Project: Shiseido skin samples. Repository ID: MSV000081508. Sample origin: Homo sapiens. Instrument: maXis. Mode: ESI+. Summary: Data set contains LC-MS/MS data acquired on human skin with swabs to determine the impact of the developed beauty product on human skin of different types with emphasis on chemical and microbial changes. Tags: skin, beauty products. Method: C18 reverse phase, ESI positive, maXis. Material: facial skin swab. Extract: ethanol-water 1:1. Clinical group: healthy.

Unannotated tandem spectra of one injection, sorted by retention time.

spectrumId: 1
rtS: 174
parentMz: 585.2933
peaks:
  86.098: 15
  181.050: 12
  200.972: 14
  239.084: 12
  252.999: 16
  254.139: 25
  286.054: 15
  295.165: 15
  301.150: 13
  310.136: 13
  326.116: 17
  328.346: 15
  339.112: 12
  344.176: 11
  346.117: 12
  366.147: 44
  369.139: 18
  388.125: 14
  400.134: 13
  415.201: 17
  428.204: 11
  430.212: 13
  432.043: 11
  442.312: 15
  451.245: 16
  479.684: 12
  499.168: 12
  525.288: 19
  526.299: 14
  531.447: 13
  555.195: 15
  566.268: 12
  583.050: 17
  583.292: 100
  583.359: 18
  585.290: 97

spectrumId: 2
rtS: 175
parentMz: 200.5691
peaks:
  95.087: 68
  103.078: 73
  119.004: 98
  173.118: 59
  176.975: 44
  177.976: 62
  182.964: 86
  182.982: 100
  183.131: 22
  199.018: 52

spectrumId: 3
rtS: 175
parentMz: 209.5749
peaks:
  149.021: 72
  172.946: 100
  182.080: 68
  204.939: 31

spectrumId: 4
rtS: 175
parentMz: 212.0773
peaks:
  83.062: 51
  95.086: 52
  126.054: 48
  144.042: 73
  145.017: 74
  147.002: 56
  171.035: 26
  173.075: 83
  175.078: 47
  175.216: 11
  200.959: 19
  201.024: 18
  201.067: 51
  202.782: 21
  202.873: 14
  206.036: 44
  207.003: 89
  208.134: 100
  209.135: 59

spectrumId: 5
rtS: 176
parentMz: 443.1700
peaks:
  132.105: 28
  138.064: 25
  145.072: 37
  215.141: 29
  217.036: 39
  228.124: 19
  228.143: 28
  233.099: 23
  233.166: 33
  261.126: 26
  262.922: 41
  271.198: 35
  273.179: 22
  276.139: 23
  289.191: 26
  305.120: 31
  307.113: 32
  310.093: 25
  310.119: 23
  311.038: 29
  311.072: 50
  311.184: 28
  316.152: 33
  324.075: 23
  328.109: 45
  345.101: 21
  346.121: 20
  373.253: 27
  374.956: 39
  389.147: 25
  392.143: 31
  400.131: 50
  412.201: 38
  422.200: 39
  425.863: 29
  443.169: 100

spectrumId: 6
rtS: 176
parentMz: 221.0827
peaks:
  89.060: 76
  165.009: 68
  170.015: 84
  177.097: 82
  183.016: 100
  205.109: 55
  208.137: 51
  209.028: 57
  210.076: 91

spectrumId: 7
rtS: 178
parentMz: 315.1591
peaks:
  89.061: 12
  133.087: 13
  149.060: 3
  150.063: 2
  174.074: 7
  183.078: 5
  189.048: 5
  205.092: 3
  207.060: 4
  218.084: 3
  218.100: 4
  219.093: 3
  227.167: 2
  233.072: 7
  238.149: 2
  240.112: 4
  249.116: 5
  254.144: 7
  262.126: 3
  271.129: 6
  277.092: 5
  283.178: 2
  286.188: 3
  293.150: 8
  307.181: 8
  307.677: 7
  309.196: 4
  315.158: 100

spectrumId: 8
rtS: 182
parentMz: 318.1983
peaks:
  89.059: 78
  90.062: 9
  103.075: 7
  124.081: 7
  133.087: 100
  134.093: 5
  144.066: 6
  157.085: 6
  160.133: 4
  174.104: 4
  177.112: 38
  178.113: 7
  181.084: 8
  191.002: 6
  195.126: 5
  202.081: 5
  207.051: 8
  216.978: 7
  217.070: 6
  220.113: 9
  221.133: 5
  221.964: 6
  222.142: 6
  228.086: 7
  228.130: 8
  231.101: 5
  272.149: 5
  280.131: 7
  283.177: 6
  288.093: 9
  296.184: 9
  300.119: 7
  303.116: 8
  311.210: 9

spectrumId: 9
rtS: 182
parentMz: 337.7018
peaks:
  89.060: 60
  90.064: 21
  131.083: 23
  133.087: 100
  166.089: 25
  173.082: 22
  175.028: 22
  175.117: 27
  177.108: 50
  181.043: 21
  188.104: 24
  190.047: 29
  192.047: 24
  193.057: 24
  210.113: 46
  215.060: 52
  218.099: 45
  219.113: 27
  232.129: 56
  233.066: 29
  240.106: 26
  249.120: 30
  251.078: 33
  252.094: 22
  257.043: 25
  262.127: 53
  265.170: 28
  285.172: 26
  293.140: 64
  301.080: 25
  301.155: 23
  315.160: 54
  329.183: 26

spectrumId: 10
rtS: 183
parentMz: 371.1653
peaks:
  136.088: 13
  145.051: 15
  157.080: 11
  158.118: 8
  186.118: 14
  189.047: 12
  201.042: 14
  207.055: 25
  209.063: 7
  214.122: 13
  215.240: 3
  233.054: 5
  239.182: 10
  254.126: 19
  257.154: 8
  270.941: 6
  271.146: 11
  277.098: 10
  281.114: 11
  305.058: 7
  310.181: 7
  313.163: 6
  317.867: 17
  336.120: 9
  343.121: 12
  348.163: 100
  348.664: 13
  349.189: 7
  350.162: 6
  350.897: 8
  352.142: 8
  354.889: 14
  356.214: 7
  360.015: 9
  369.183: 9
  369.294: 10

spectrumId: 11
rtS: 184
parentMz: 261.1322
peaks:
  155.002: 4
  185.047: 4
  201.108: 5
  209.070: 5
  219.054: 13
  220.092: 5
  236.951: 3
  237.068: 10
  243.099: 5
  245.097: 2
  261.132: 100

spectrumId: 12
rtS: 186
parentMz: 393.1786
peaks:
  86.100: 4
  173.131: 5
  174.076: 6
  176.112: 6
  189.041: 14
  207.053: 33
  207.099: 5
  218.092: 8
  221.072: 5
  225.059: 6
  233.066: 12
  243.123: 6
  251.081: 26
  251.113: 6
  253.153: 5
  277.097: 12
  319.039: 6
  321.123: 5
  326.076: 7
  334.731: 5
  338.659: 6
  348.163: 6
  348.669: 9
  359.184: 42
  359.673: 9
  360.693: 5
  363.129: 4
  370.175: 100
  370.676: 50
  371.174: 6
  371.204: 5
  371.676: 4
  391.258: 13
  393.175: 9

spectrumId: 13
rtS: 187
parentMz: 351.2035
peaks:
  89.059: 72
  89.077: 14
  90.063: 11
  90.081: 12
  97.062: 15
  102.090: 12
  133.086: 100
  144.078: 26
  164.919: 12
  172.074: 13
  177.113: 20
  182.059: 11
  188.105: 26
  217.243: 10
  219.059: 23
  221.144: 17
  237.065: 12
  254.143: 11
  255.046: 31
  262.099: 17
  267.121: 11
  268.866: 13
  283.179: 19
  284.173: 9
  285.132: 13
  287.203: 9
  288.149: 13
  289.125: 11
  300.922: 9
  304.149: 11
  311.925: 11
  314.208: 14
  325.088: 10
  332.887: 11
  335.209: 15
  349.191: 45

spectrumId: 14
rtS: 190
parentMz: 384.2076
peaks:
  89.063: 7
  95.084: 5
  96.090: 4
  123.125: 4
  133.088: 18
  158.116: 4
  163.062: 5
  173.083: 4
  178.121: 5
  182.117: 5
  203.116: 6
  210.113: 5
  211.114: 6
  228.125: 5
  231.054: 4
  232.126: 5
  240.157: 4
  242.141: 6
  253.020: 4
  254.140: 24
  255.090: 5
  255.141: 4
  277.093: 4
  315.656: 4
  320.052: 6
  325.079: 5
  328.108: 5
  340.238: 7
  355.225: 5
  365.329: 6
  381.211: 4
  381.691: 10
  381.752: 5
  382.131: 5
  384.206: 100

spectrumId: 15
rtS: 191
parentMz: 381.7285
peaks:
  89.047: 11
  89.061: 41
  89.089: 10
  90.061: 8
  102.068: 11
  103.040: 9
  107.067: 12
  124.086: 14
  131.070: 10
  131.105: 9
  133.086: 100
  133.104: 19
  144.081: 18
  151.093: 9
  155.100: 10
  157.089: 11
  168.108: 13
  177.112: 88
  178.119: 13
  193.042: 8
  202.109: 13
  208.069: 8
  208.131: 8
  210.116: 11
  218.055: 8
  219.054: 8
  219.121: 9
  240.105: 9
  255.087: 10
  263.147: 9
  277.093: 12
  283.173: 33
  286.852: 9
  309.190: 8
  370.879: 9
  371.945: 10

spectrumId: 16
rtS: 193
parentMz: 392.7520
peaks:
  89.060: 83
  90.064: 7
  91.089: 5
  102.070: 7
  117.093: 8
  131.070: 10
  133.087: 100
  134.088: 9
  144.078: 6
  155.098: 6
  167.071: 5
  177.111: 51
  178.116: 6
  188.105: 25
  199.121: 13
  199.181: 7
  217.106: 8
  221.138: 26
  232.135: 11
  239.152: 16
  251.176: 7
  254.146: 6
  261.132: 9
  265.163: 12
  272.155: 6
  283.172: 18
  296.182: 5
  320.185: 8
  337.893: 6
  341.892: 6
  349.154: 5
  363.218: 6
  384.240: 8
  384.737: 19
  386.238: 6
  391.193: 6

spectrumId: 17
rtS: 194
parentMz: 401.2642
peaks:
  86.090: 43
  89.059: 73
  103.041: 30
  131.067: 28
  133.087: 100
  170.114: 23
  175.092: 37
  189.042: 28
  207.065: 42
  209.068: 31
  219.054: 81
  220.069: 26
  227.037: 38
  233.068: 46
  237.066: 63
  239.072: 33
  240.113: 26
  252.164: 45
  267.171: 44
  279.127: 36
  291.088: 30
  295.106: 35
  304.687: 31
  309.113: 37
  313.866: 31
  344.871: 33
  349.189: 39
  351.897: 26
  353.278: 27
  359.207: 56
  375.196: 35
  377.687: 36
  381.298: 47
  384.232: 65
  384.745: 30
  395.233: 74

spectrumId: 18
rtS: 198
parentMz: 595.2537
peaks:
  139.076: 11
  150.054: 12
  172.060: 12
  179.062: 11
  252.122: 30
  256.058: 10
  263.127: 12
  279.156: 11
  280.124: 14
  295.228: 13
  298.129: 100
  299.089: 11
  299.129: 42
  324.958: 14
  363.030: 11
  371.365: 14
  379.009: 13
  386.112: 13
  398.842: 18
  404.006: 12
  409.056: 13
  413.426: 14
  413.893: 13
  432.209: 13
  435.150: 15
  436.746: 10
  447.235: 11
  458.226: 13
  465.153: 14
  467.441: 12
  511.052: 12
  548.072: 10
  569.453: 11
  572.291: 11
  581.236: 15
  585.843: 10

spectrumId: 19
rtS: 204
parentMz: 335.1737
peaks:
  89.059: 5
  133.086: 4
  137.063: 2
  152.060: 3
  174.071: 2
  189.042: 6
  196.087: 7
  207.053: 7
  218.098: 6
  225.065: 3
  227.103: 2
  233.070: 13
  240.112: 6
  249.118: 3
  251.080: 9
  259.083: 2
  262.125: 3
  271.129: 3
  277.098: 10
  284.137: 3
  293.142: 2
  303.110: 3
  306.154: 2
  315.156: 2
  321.124: 7
  335.171: 100

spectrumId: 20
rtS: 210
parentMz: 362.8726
peaks:
  89.062: 37
  133.086: 100
  137.063: 12
  152.061: 36
  177.114: 27
  189.042: 26
  196.088: 36
  207.052: 20
  218.099: 22
  219.110: 15
  221.138: 14
  233.070: 70
  233.791: 19
  240.110: 43
  251.082: 39
  262.125: 43
  271.127: 16
  277.095: 37
  284.140: 17
  293.144: 11
  303.110: 12
  306.149: 11
  315.160: 13
  321.128: 14
  350.180: 11
  357.192: 23
  358.181: 10

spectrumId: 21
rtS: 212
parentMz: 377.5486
peaks:
  80.054: 4
  87.042: 5
  89.060: 59
  90.064: 5
  91.077: 2
  102.068: 19
  107.071: 8
  111.072: 2
  117.093: 3
  124.081: 5
  131.071: 4
  133.087: 100
  146.094: 8
  155.097: 9
  164.105: 3
  168.107: 4
  175.098: 7
  177.113: 72
  178.117: 4
  189.045: 3
  199.124: 11
  219.126: 2
  221.139: 17
  233.067: 2
  239.150: 6
  262.127: 2
  263.147: 3
  265.163: 6
  283.176: 11
  284.179: 2
  327.209: 4
  371.229: 4

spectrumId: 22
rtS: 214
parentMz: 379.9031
peaks:
  87.045: 4
  89.060: 49
  102.069: 10
  107.069: 4
  117.092: 6
  124.085: 5
  131.070: 5
  133.086: 100
  133.129: 4
  134.091: 5
  146.093: 6
  155.101: 11
  156.101: 3
  164.105: 9
  166.090: 3
  175.096: 8
  177.113: 66
  177.156: 2
  178.112: 3
  199.129: 5
  208.142: 3
  210.118: 2
  221.138: 27
  239.146: 5
  239.167: 3
  250.097: 3
  265.167: 3
  266.855: 3
  283.174: 7
  327.212: 5
  371.229: 9

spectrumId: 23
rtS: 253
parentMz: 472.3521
peaks:
  89.060: 58
  103.076: 48
  117.096: 47
  133.086: 37
  147.103: 65
  173.068: 22
  189.049: 20
  232.059: 18
  247.127: 23
  252.177: 30
  262.128: 20
  263.251: 20
  267.179: 23
  283.188: 25
  284.134: 18
  288.268: 18
  329.172: 19
  353.257: 27
  381.196: 44
  397.247: 17
  417.338: 24
  447.237: 23
  461.674: 26
  462.529: 19
  464.390: 30
  466.745: 17
  469.405: 23
  469.813: 24
  470.787: 17
  472.346: 100

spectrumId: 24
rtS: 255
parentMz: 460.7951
peaks:
  89.061: 40
  95.083: 11
  98.976: 14
  103.076: 100
  104.080: 12
  117.098: 19
  133.087: 63
  147.101: 82
  150.115: 11
  162.124: 11
  175.093: 19
  177.114: 32
  182.095: 10
  191.127: 16
  191.144: 12
  205.141: 12
  224.136: 10
  240.144: 12
  265.107: 11
  277.093: 11
  293.024: 14
  297.201: 11
  348.999: 13
  425.225: 12
  434.240: 15
  439.200: 11
  447.231: 12
  448.185: 63
  448.687: 43
  449.177: 10
  458.815: 13

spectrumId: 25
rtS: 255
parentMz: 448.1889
peaks:
  89.060: 20
  90.063: 10
  103.075: 29
  117.093: 19
  119.085: 11
  129.091: 9
  131.071: 12
  133.095: 8
  147.098: 28
  175.153: 17
  177.109: 34
  177.167: 9
  186.987: 22
  189.009: 10
  189.038: 11
  201.165: 9
  205.002: 14
  205.196: 9
  217.172: 9
  219.023: 11
  233.000: 9
  252.859: 11
  298.166: 11
  299.182: 10
  310.106: 13
  329.795: 12
  332.044: 10
  335.818: 10
  349.013: 18
  377.125: 10
  399.251: 16
  406.193: 16
  406.269: 9
  415.823: 12
  446.316: 10
  448.183: 100

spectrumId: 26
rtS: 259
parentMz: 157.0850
peaks:
  121.436: 6
  125.477: 16
  125.544: 3
  131.057: 8
  157.086: 100

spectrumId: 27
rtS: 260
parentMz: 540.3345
peaks:
  87.042: 34
  89.060: 56
  102.068: 11
  103.076: 100
  117.093: 32
  130.043: 10
  133.086: 47
  145.085: 13
  147.104: 29
  162.108: 17
  168.109: 14
  173.102: 10
  174.071: 11
  175.093: 18
  177.113: 75
  179.127: 16
  184.121: 14
  191.131: 16
  209.133: 9
  217.124: 9
  221.124: 12
  238.161: 11
  239.150: 10
  262.132: 10
  265.165: 10
  283.174: 10
  298.169: 10
  305.110: 10
  311.200: 13
  326.214: 10
  403.204: 12
  421.246: 11
  429.276: 27
  484.179: 10
  526.980: 10
  538.470: 13

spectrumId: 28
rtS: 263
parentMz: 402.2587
peaks:
  89.059: 24
  103.075: 100
  117.091: 30
  133.070: 11
  133.087: 33
  147.102: 18
  161.116: 15
  165.101: 22
  177.110: 55
  178.113: 16
  180.105: 15
  187.110: 17
  191.129: 16
  195.114: 12
  199.093: 23
  202.121: 19
  242.156: 10
  282.173: 11
  283.174: 14
  295.696: 10
  333.191: 12
  335.130: 13
  384.875: 11

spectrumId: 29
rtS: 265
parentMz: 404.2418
peaks:
  87.079: 13
  89.061: 18
  89.074: 12
  117.096: 19
  161.115: 28
  162.124: 18
  173.103: 12
  177.108: 14
  216.135: 15
  217.135: 18
  224.129: 17
  243.098: 7
  243.130: 9
  255.148: 16
  256.268: 10
  261.102: 9
  276.149: 9
  297.049: 7
  309.910: 15
  333.180: 16
  357.225: 9
  358.926: 10
  401.738: 14
  402.250: 16
  404.241: 100

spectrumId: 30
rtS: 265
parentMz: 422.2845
peaks:
  87.081: 8
  89.060: 24
  103.077: 100
  104.080: 10
  107.072: 9
  117.092: 88
  133.083: 23
  133.111: 9
  147.102: 73
  161.117: 27
  173.105: 8
  177.112: 55
  184.116: 9
  187.115: 11
  189.045: 9
  191.125: 10
  207.146: 8
  209.125: 9
  216.136: 10
  217.126: 9
  235.157: 11
  253.168: 14
  271.155: 13
  279.182: 9
  281.208: 9
  293.176: 8
  297.172: 9
  303.194: 10
  325.222: 11
  341.211: 10
  353.219: 10
  386.286: 8
  389.213: 13

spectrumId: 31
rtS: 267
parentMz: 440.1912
peaks:
  89.060: 31
  102.092: 35
  103.075: 46
  146.085: 37
  147.099: 24
  171.095: 33
  177.119: 25
  210.990: 29
  215.995: 36
  227.226: 23
  232.024: 30
  234.000: 25
  241.199: 25
  246.976: 25
  250.869: 23
  253.177: 36
  264.159: 27
  311.217: 25
  312.025: 24
  319.162: 27
  329.016: 27
  345.823: 31
  349.006: 31
  367.020: 26
  368.017: 29
  369.250: 25
  395.279: 25
  396.052: 29
  407.347: 34
  411.276: 26
  412.360: 23
  431.197: 29
  431.312: 35
  431.682: 44
  436.327: 29
  440.193: 100

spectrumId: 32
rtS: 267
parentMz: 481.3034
peaks:
  87.046: 5
  89.059: 14
  103.076: 100
  104.078: 8
  115.077: 5
  117.090: 32
  131.070: 4
  131.106: 6
  133.086: 32
  145.085: 4
  147.102: 43
  148.108: 5
  161.118: 16
  173.120: 5
  175.095: 4
  175.129: 4
  177.114: 36
  179.124: 5
  180.107: 11
  191.130: 26
  195.124: 4
  205.144: 4
  217.140: 5
  220.149: 5
  235.154: 7
  236.164: 4
  239.149: 12
  243.124: 5
  253.167: 7
  279.179: 5
  283.177: 4
  327.196: 5
  341.223: 5
  381.257: 4
  447.254: 5
  464.875: 5

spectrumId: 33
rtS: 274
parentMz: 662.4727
peaks:
  87.062: 1
  89.059: 4
  103.075: 19
  117.090: 10
  118.091: 1
  121.087: 1
  131.105: 3
  133.085: 4
  147.101: 6
  149.095: 1
  161.119: 6
  162.115: 1
  175.096: 2
  175.134: 2
  176.135: 1
  177.115: 2
  205.140: 3
  219.159: 1
  283.145: 1
  303.169: 1
  319.190: 1
  325.243: 1
  337.148: 1
  339.235: 1
  343.210: 3
  345.217: 1
  349.167: 1
  403.717: 1
  463.243: 2
  469.331: 2
  490.154: 1
  494.262: 1
  574.856: 1
  611.586: 2
  626.352: 2
  662.468: 100

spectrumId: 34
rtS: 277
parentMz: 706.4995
peaks:
  103.078: 8
  117.093: 4
  131.108: 1
  147.099: 3
  148.105: 3
  161.118: 2
  175.096: 1
  176.134: 1
  191.129: 1
  201.101: 1
  205.142: 1
  240.236: 2
  281.204: 1
  293.198: 2
  311.208: 2
  321.226: 1
  366.270: 2
  373.306: 2
  383.815: 1
  442.271: 1
  446.278: 1
  457.292: 1
  463.236: 1
  500.393: 1
  529.215: 2
  561.961: 2
  575.899: 1
  613.724: 1
  626.423: 1
  631.847: 1
  648.759: 1
  686.734: 1
  704.417: 2
  704.453: 2
  704.916: 1
  706.496: 100

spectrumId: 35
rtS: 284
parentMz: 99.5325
peaks:
  79.019: 48
  87.003: 65
  97.030: 100

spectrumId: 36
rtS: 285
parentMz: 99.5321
peaks:
  79.017: 100
  81.014: 90
  88.025: 71
  96.854: 16
  97.026: 86

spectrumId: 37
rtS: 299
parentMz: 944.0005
peaks:
  104.110: 3
  157.085: 3
  229.975: 2
  257.139: 3
  280.224: 5
  294.203: 2
  313.093: 3
  345.225: 3
  378.166: 2
  448.170: 4
  460.207: 2
  541.863: 3
  569.779: 4
  594.359: 3
  599.197: 3
  608.776: 2
  623.739: 2
  683.874: 3
  685.722: 3
  688.696: 3
  732.245: 4
  733.427: 3
  735.425: 3
  791.892: 3
  792.803: 4
  796.602: 2
  799.409: 2
  801.186: 4
  803.206: 3
  829.522: 3
  832.659: 2
  879.650: 2
  901.025: 3
  917.331: 2
  922.994: 2
  943.994: 100

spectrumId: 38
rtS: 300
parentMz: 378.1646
peaks:
  157.081: 23
  204.059: 31
  226.216: 13
  282.890: 20
  282.922: 9
  298.898: 22
  303.176: 24
  313.195: 12
  319.152: 8
  321.945: 20
  326.843: 26
  329.893: 25
  331.213: 16
  337.307: 13
  341.871: 17
  349.880: 39
  350.911: 14
  352.877: 23
  356.857: 25
  360.148: 16
  360.174: 25
  360.384: 23
  361.018: 19
  362.872: 12
  366.130: 16
  369.870: 28
  376.235: 7
  378.169: 100

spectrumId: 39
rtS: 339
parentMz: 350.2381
peaks:
  140.038: 100
  141.040: 2
  160.055: 4
  260.211: 3
  266.850: 2
  272.888: 2
  291.158: 3
  304.263: 2
  330.242: 2
  339.899: 3
  350.237: 54

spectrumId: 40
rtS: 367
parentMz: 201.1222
peaks:
  106.068: 47
  113.053: 46
  150.016: 29
  151.005: 22
  163.131: 36
  168.016: 100
  184.112: 40
  191.038: 43
  193.026: 19
